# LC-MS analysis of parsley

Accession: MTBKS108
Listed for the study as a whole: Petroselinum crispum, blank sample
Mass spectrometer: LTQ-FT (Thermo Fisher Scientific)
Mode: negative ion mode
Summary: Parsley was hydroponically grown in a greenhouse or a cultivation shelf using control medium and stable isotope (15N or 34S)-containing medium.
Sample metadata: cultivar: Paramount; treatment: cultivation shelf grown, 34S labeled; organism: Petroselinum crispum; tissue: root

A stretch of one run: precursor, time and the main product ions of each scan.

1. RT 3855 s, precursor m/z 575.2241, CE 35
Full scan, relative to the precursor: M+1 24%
strong (>30%): 402.279 426.462 558.332
medium (5-30%): 272.309 328.060 346.288 387.389 400.980 440.508 461.447 464.226 502.504 516.475 532.137

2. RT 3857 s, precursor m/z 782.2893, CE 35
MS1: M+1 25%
strong (>30%): 764.343
medium (5-30%): 254.066 288.116 375.281 377.255 452.269 470.208 486.361 488.270 504.289 506.129 653.264 728.035 746.392

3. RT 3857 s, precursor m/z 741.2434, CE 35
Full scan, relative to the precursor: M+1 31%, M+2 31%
strong (>30%): 369.237 403.337 405.317 697.390 723.179
medium (5-30%): 240.281 327.311 351.128 387.181 431.195 525.034 653.028 673.414 687.257

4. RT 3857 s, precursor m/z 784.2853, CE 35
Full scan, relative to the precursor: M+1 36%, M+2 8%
strong (>30%): 768.332
medium (5-30%): 290.133 377.315 378.190 454.142 471.139 489.452 506.205 507.220 508.327 656.995 749.621 750.367 767.337

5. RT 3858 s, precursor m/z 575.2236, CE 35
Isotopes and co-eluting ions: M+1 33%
strong (>30%): 320.386 402.156
medium (5-30%): 426.250 430.158 446.357 458.327 485.734 512.396 532.289 558.237
weak (<5%): 358.417 409.341 444.231 513.082

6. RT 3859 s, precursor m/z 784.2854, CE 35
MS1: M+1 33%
strong (>30%): 488.224 506.219 766.323
medium (5-30%): 254.143 290.125 308.104 323.198 377.192 444.273 452.212 470.257 655.467 730.242 748.414

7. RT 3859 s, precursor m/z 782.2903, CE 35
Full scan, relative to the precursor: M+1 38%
strong (>30%): 506.211 764.406
medium (5-30%): 323.277 375.274 377.234 408.324 452.117 470.247 486.106 488.210 504.178 653.371 746.299 763.722

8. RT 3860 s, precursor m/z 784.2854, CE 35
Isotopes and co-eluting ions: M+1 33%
strong (>30%): 507.211 767.312 768.297
medium (5-30%): 291.072 377.122 378.206 454.312 488.261 489.226 490.129 506.281 508.214 731.318 750.325

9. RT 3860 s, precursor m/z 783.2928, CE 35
strong (>30%): 504.291 506.285 764.291 765.425
medium (5-30%): 254.133 375.285 377.214 452.254 470.275 486.291 488.268 505.300 653.237 746.428

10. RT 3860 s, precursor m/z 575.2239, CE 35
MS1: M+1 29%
strong (>30%): 402.177 426.374
medium (5-30%): 284.309 285.022 318.220 320.167 353.394 369.174 457.835 480.512 519.173 532.421 540.160 558.377

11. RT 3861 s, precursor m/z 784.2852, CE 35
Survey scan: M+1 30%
strong (>30%): 377.183 488.262 506.195 766.350
medium (5-30%): 254.102 290.140 308.237 323.191 452.282 470.175 655.522 730.334 748.448 765.544

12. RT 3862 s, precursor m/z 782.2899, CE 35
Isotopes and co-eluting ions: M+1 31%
strong (>30%): 506.242 764.315
medium (5-30%): 308.115 323.199 375.248 377.186 452.193 470.329 486.220 488.264 504.172 653.266 730.396 746.242

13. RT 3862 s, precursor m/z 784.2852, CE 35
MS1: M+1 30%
strong (>30%): 506.299 507.203 767.309 768.338
medium (5-30%): 324.140 377.182 378.275 471.286 488.355 489.260 656.358 657.474 731.280 749.324

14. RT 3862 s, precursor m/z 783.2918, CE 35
strong (>30%): 504.160 764.393 765.362
medium (5-30%): 254.108 290.149 375.286 377.261 452.189 486.208 488.268 506.299 653.256 730.339 746.254

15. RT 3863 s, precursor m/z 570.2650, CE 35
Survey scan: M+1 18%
strong (>30%): 308.112
medium (5-30%): 254.123 272.110 290.080
weak (<5%): 167.105 179.163 210.138 416.096 524.350 534.067

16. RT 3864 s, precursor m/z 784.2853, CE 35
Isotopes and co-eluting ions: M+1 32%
strong (>30%): 377.211 488.272 506.242 766.370
medium (5-30%): 254.069 290.082 308.138 323.239 452.256 470.231 655.362 730.355 748.323 765.698

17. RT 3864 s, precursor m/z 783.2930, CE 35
strong (>30%): 504.221 764.301 765.331
medium (5-30%): 375.215 377.279 452.243 470.195 486.262 488.344 506.226 653.270 728.392 746.284 748.489

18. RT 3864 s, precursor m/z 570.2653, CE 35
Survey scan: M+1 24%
strong (>30%): 308.210
medium (5-30%): 254.114 272.080 290.122 416.131
weak (<5%): 179.153 210.068 552.462

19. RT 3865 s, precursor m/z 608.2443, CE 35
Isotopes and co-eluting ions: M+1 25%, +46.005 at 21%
strong (>30%): 564.308
medium (5-30%): 261.951 510.344 528.273 590.323
weak (<5%): 443.436 546.218 572.413

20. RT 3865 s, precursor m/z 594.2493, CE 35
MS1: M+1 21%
strong (>30%): 272.113 321.218
medium (5-30%): 254.164 523.468 549.952 558.054 575.494 576.174
weak (<5%): 210.131 399.457 448.937 534.188 548.429 562.334

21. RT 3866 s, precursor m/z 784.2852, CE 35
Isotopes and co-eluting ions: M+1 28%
strong (>30%): 377.196 488.184 506.234 766.342 767.316
medium (5-30%): 290.161 452.205 470.311 507.262 655.332 656.415 730.356 748.347 749.321

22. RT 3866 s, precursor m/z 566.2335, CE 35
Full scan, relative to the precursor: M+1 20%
strong (>30%): 272.128 308.168
medium (5-30%): 254.215 270.070 437.136 470.380 522.367 534.672 547.750 548.454
weak (<5%): 290.162 293.186 386.248 530.391

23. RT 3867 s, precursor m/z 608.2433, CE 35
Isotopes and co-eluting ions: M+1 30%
strong (>30%): 564.306
medium (5-30%): 262.083 510.394 528.325 590.321
weak (<5%): 226.064

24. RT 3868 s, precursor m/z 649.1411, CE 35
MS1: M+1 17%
strong (>30%): 605.303
medium (5-30%): 272.113 307.282 325.173 390.068 391.325 423.222 490.197 576.714 582.740 603.316 607.583 630.400 631.335

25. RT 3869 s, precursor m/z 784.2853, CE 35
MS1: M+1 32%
strong (>30%): 377.143 488.242 506.214 766.329 767.355
medium (5-30%): 290.140 470.204 489.289 507.292 655.405 730.277 731.359 748.292 749.484

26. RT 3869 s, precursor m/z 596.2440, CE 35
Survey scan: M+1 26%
strong (>30%): 272.106 323.224 578.187
medium (5-30%): 179.009 210.049 254.069 255.140 273.175 324.296 467.180 579.284
weak (<5%): 291.239 552.399 553.402

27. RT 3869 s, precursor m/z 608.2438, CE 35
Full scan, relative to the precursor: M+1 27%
strong (>30%): 564.307
medium (5-30%): 262.172 510.361 528.382 590.268
weak (<5%): 226.193 492.353 546.356

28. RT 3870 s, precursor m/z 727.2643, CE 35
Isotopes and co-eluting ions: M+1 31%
strong (>30%): 405.175 449.122 683.333 709.250
medium (5-30%): 233.149 277.226 351.235 361.184 369.250 387.224 431.138 684.337 691.353 710.273

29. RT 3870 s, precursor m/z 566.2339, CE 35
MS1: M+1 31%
strong (>30%): 272.130 308.189
medium (5-30%): 178.976 254.116 270.123 290.057 293.273 469.294 470.363 522.373 530.310 548.241
weak (<5%): 210.214 437.342

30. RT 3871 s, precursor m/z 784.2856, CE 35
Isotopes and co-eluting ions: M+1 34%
strong (>30%): 377.153 488.242 506.223 766.347 767.326
medium (5-30%): 290.067 452.179 489.161 507.271 656.309 730.322 731.435 748.471 749.344

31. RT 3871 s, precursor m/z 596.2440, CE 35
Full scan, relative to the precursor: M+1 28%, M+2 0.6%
strong (>30%): 254.076 272.082 323.190 578.191
medium (5-30%): 179.006 255.181 273.175 291.259 324.276 467.325 579.169
weak (<5%): 210.175 468.163 553.467

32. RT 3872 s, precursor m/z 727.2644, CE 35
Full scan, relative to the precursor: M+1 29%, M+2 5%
strong (>30%): 405.213 431.145 449.093 683.339 709.253
medium (5-30%): 233.076 277.294 351.236 361.148 369.246 387.137 406.188 639.342 684.302

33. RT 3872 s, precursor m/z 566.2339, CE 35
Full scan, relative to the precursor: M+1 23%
strong (>30%): 272.088 308.144 548.327
medium (5-30%): 179.070 254.202 305.963 424.752 437.279 469.438 470.540 522.215 530.449
weak (<5%): 422.161 453.231

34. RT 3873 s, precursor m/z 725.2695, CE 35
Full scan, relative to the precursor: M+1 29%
strong (>30%): 369.297 403.202 405.250 429.281 431.318 447.285 449.216 681.358 707.280
medium (5-30%): 275.260 351.180 387.085 637.267 691.206

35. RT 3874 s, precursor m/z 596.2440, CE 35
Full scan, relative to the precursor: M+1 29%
strong (>30%): 254.132 272.098 323.166 324.319
medium (5-30%): 179.108 210.119 255.076 273.188 467.194 578.185 579.318
weak (<5%): 468.317 553.356 556.566

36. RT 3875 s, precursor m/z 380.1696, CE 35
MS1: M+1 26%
strong (>30%): 284.149 293.198 300.289 336.247
medium (5-30%): 121.918 182.103 236.160 239.199 259.297 288.225 332.156 344.054 362.234 371.450

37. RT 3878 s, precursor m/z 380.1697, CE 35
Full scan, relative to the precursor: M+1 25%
strong (>30%): 284.163 293.183 300.277 336.260
medium (5-30%): 236.235 239.178 259.204 288.328 332.237 344.294
weak (<5%): 121.977 181.997 246.099 318.318

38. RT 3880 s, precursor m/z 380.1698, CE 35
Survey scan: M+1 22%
strong (>30%): 284.176 288.223 293.119 300.333 336.180
medium (5-30%): 121.873 236.249 239.276 248.222 259.258 332.272 344.291 362.348
weak (<5%): 318.095

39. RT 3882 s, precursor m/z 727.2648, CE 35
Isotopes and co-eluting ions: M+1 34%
strong (>30%): 387.228 405.148 449.315 683.412 709.308
medium (5-30%): 277.303 351.090 361.191 369.216 431.298 603.490 639.590 682.303 691.405

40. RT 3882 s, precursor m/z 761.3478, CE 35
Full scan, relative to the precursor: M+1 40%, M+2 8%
strong (>30%): 399.329 403.399 448.813 451.305 503.414 717.379 743.279
medium (5-30%): 232.999 273.243 311.099 475.375 507.591 547.367 714.856

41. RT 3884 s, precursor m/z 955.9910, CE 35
strong (>30%): 523.420 595.318
medium (5-30%): 453.489 524.564 551.437 613.517 731.488 732.632 793.430 893.499 937.471
weak (<5%): 569.596 596.235 938.585

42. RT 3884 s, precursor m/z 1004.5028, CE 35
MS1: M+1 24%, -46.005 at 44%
strong (>30%): 722.415 723.510 800.005 891.799 980.818
medium (5-30%): 478.566 592.591 606.479 681.474 748.479 842.960 981.995 984.808 986.736

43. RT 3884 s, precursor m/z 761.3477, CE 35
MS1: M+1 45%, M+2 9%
strong (>30%): 351.237 484.476 633.446 638.881 643.417 664.408 699.666 717.444 719.224 729.295 743.589
medium (5-30%): 651.557 673.487 687.630

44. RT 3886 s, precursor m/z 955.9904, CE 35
strong (>30%): 523.471 595.368
medium (5-30%): 453.527 455.559 524.547 551.497 613.510 713.662 731.519 793.511 893.518 937.477 938.523
weak (<5%): 596.302

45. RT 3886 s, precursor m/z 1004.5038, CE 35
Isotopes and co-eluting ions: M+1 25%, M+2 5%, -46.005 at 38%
strong (>30%): 722.398 723.467 980.992
medium (5-30%): 649.186 681.695 746.153 824.246 842.302 900.688
weak (<5%): 605.314 698.035 736.898 856.943 983.599

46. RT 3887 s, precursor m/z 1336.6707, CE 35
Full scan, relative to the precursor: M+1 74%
strong (>30%): 1246.702
medium (5-30%): 1086.334

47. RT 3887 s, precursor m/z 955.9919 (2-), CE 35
strong (>30%): 523.444 595.269
medium (5-30%): 453.430 455.438 524.574 551.507 613.481 731.542 732.609 793.521 893.616 937.476
weak (<5%): 794.517 938.539

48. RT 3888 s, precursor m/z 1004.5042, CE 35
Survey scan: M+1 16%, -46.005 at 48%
strong (>30%): 722.330 833.190 981.042
medium (5-30%): 437.449 619.138 641.513 662.169 680.615 723.169 744.932 750.688 800.654 923.912 982.018

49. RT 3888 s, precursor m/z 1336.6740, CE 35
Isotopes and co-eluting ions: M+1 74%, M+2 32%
strong (>30%): 1278.443

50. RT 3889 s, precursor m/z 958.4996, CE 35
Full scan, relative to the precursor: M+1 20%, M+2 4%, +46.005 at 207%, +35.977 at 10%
strong (>30%): 523.497 524.447 525.459 597.342 733.550 939.503
medium (5-30%): 454.469 455.520 526.480 596.478 614.573 615.511 895.557 940.481

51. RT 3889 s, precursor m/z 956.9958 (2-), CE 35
strong (>30%): 523.476 524.434 732.572 938.406
medium (5-30%): 453.485 454.560 456.456 525.534 595.643 596.468 613.457 614.512 731.705 794.575

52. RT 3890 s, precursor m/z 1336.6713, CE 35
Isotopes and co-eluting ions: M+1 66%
strong (>30%): 1058.486 1292.553 1316.746

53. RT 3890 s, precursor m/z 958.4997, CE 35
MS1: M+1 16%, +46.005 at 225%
strong (>30%): 523.522 524.533 525.507 597.366 733.572 939.517
medium (5-30%): 454.470 455.523 526.474 596.429 614.530 615.491 795.586 940.494

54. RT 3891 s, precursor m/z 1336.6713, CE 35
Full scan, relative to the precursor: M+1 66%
strong (>30%): 896.412 1009.591 1179.556 1319.627

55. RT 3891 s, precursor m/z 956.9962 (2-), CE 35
strong (>30%): 523.489 524.501 732.660 938.468
medium (5-30%): 453.421 454.401 525.588 552.570 595.380 596.322 613.402 614.565 731.734 794.551

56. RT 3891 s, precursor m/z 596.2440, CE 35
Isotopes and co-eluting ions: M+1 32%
strong (>30%): 272.192 323.286
medium (5-30%): 210.233 254.139 578.138
weak (<5%): 178.964 291.201 467.235 564.381 575.656 587.541

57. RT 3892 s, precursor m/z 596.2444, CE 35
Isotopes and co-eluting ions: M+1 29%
strong (>30%): 272.055 323.171
medium (5-30%): 254.145 578.115
weak (<5%): 179.034 291.183 308.320 321.158 358.227

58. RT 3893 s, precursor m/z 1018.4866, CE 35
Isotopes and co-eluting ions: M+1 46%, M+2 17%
strong (>30%): 703.490 955.568 956.199 980.701
medium (5-30%): 637.428 814.759 894.344 907.482 988.691 994.980

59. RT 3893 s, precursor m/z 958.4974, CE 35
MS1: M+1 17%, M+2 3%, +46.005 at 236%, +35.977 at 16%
strong (>30%): 523.464 524.453 525.473 526.595 733.589 939.512 940.531
medium (5-30%): 454.446 455.442 456.537 596.389 597.391 615.568 734.505

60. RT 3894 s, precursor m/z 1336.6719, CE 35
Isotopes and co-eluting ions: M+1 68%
strong (>30%): 955.744 975.717 1099.491 1293.296
medium (5-30%): 815.499 1195.071
